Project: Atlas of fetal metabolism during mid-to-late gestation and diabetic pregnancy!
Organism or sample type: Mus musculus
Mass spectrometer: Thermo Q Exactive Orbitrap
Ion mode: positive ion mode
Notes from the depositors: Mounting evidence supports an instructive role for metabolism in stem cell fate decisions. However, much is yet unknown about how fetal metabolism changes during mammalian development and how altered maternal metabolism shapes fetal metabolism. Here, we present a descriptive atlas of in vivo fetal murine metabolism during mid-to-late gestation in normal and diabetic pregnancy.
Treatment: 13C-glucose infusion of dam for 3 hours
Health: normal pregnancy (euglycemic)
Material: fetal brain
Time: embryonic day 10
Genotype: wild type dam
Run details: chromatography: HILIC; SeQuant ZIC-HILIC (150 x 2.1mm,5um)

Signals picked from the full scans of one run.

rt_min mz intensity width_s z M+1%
14.22 253.147 4.3e3 28 - -
14.27 400.894 1.8e4 25 - -
14.27 277.094 6.7e3 209 - -
14.27 272.257 5.0e3 67 - -
14.27 139.075 4.9e3 25 - -
14.33 337.898 1.6e5 25 - -
14.33 354.924 1.0e5 28 - -
14.33 342.853 3.8e4 28 - -
14.33 359.880 3.8e4 25 - -
14.33 364.835 3.0e4 28 - -
14.33 212.012 2.8e4 35 - -
14.33 386.817 1.0e4 25 - -
14.33 405.849 9.0e3 21 - -
14.33 213.123 5.9e3 35 - -
14.33 468.857 5.8e3 14 - -
14.33 204.007 5.3e3 49 - -
14.33 286.200 5.1e3 28 - -
14.33 274.273 5.0e3 35 - -
14.33 104.042 4.8e3 18 - -
14.39 212.105 5.7e4 226 - -
14.39 153.050 5.0e3 21 - -
14.39 138.066 4.8e3 21 - -
14.45 173.116 1.0e4 331 - -
14.51 239.932 9.6e3 277 - -
14.56 244.902 5.9e3 46 - -
14.56 128.082 5.8e3 67 - -
14.56 156.138 4.7e3 74 - -
14.56 213.112 4.0e3 39 - -
14.63 394.188 4.5e3 67 - -
14.69 216.159 5.3e3 74 - -
14.69 316.161 5.0e3 88 - -
14.69 111.080 4.7e3 42 - -
14.74 214.179 5.4e3 143 - -
14.74 228.950 4.8e3 18 - -
14.74 166.049 4.5e3 64 - -
14.80 275.090 2.5e4 267 - -
14.80 223.954 2.2e4 274 - -
14.80 136.946 5.7e3 46 - -
14.80 155.070 4.8e3 31 - -
14.86 434.890 2.4e4 25 - -
14.86 163.032 2.3e4 301 - -
14.86 417.864 1.2e4 21 - -
14.86 497.886 1.1e4 21 - -
14.86 439.846 6.9e3 18 - -
14.86 175.107 4.9e3 42 - -
14.86 251.054 4.3e3 21 - -
14.92 453.323 5.1e3 56 - -
14.98 202.917 6.2e3 112 - -
14.98 221.073 4.8e3 71 - -
14.98 198.016 4.2e3 39 - -
15.04 242.998 1.9e4 240 - -
15.04 234.206 4.4e3 78 - -
15.04 314.178 4.2e3 31 - -
15.10 198.943 5.4e3 35 - -
15.10 154.086 5.1e3 24 - -
15.15 709.933 6.1e3 42 - -
15.15 198.148 4.8e3 74 - -
15.15 267.975 4.7e3 38 - -
15.21 212.341 4.7e3 31 - -
15.21 251.200 4.6e3 70 - -
15.27 187.944 5.9e3 53 - -
15.33 212.078 1.7e4 233 - -
15.33 195.974 5.8e3 156 - -
15.33 179.010 4.9e3 105 - -
15.33 144.043 4.5e3 57 - -
15.39 240.997 5.2e3 129 - -
15.39 138.055 5.2e3 25 - -
15.39 118.082 4.8e3 83 - -
15.45 118.091 4.9e3 52 - -
15.45 226.179 4.9e3 25 - -
15.45 255.231 4.6e3 28 - -
15.51 212.177 4.1e4 35 - -
15.51 212.114 2.0e4 28 - -
15.51 212.070 1.8e4 39 - -
15.51 145.108 1.4e4 35 - -
15.51 280.983 9.3e3 250 - -
15.51 331.943 8.0e3 202 - -
15.51 223.985 7.6e3 260 - -
15.51 225.020 6.9e3 195 - -
15.51 454.868 6.5e3 202 - -
15.51 377.924 6.5e3 206 - -
15.51 124.044 6.1e3 67 - -
15.51 242.906 5.8e3 99 - -
15.51 299.257 5.5e3 101 - -
15.51 106.972 4.5e3 25 - -
15.51 437.923 4.5e3 39 - -
15.51 116.107 4.4e3 28 - -
15.56 201.123 5.1e3 154 - -
15.62 94.065 5.1e3 39 - -
15.62 118.100 4.7e3 45 - -
15.68 221.023 5.4e3 88 - -
15.68 353.205 5.0e3 31 - -
15.68 300.193 4.6e3 28 - -
15.68 103.087 4.2e3 31 - -
15.74 209.068 2.1e4 208 - -
15.74 156.990 9.4e3 270 - -
15.74 130.097 8.1e3 52 - -
15.74 199.979 7.8e3 134 - -
15.74 187.107 6.1e3 133 - -
15.74 118.072 5.2e3 152 - -
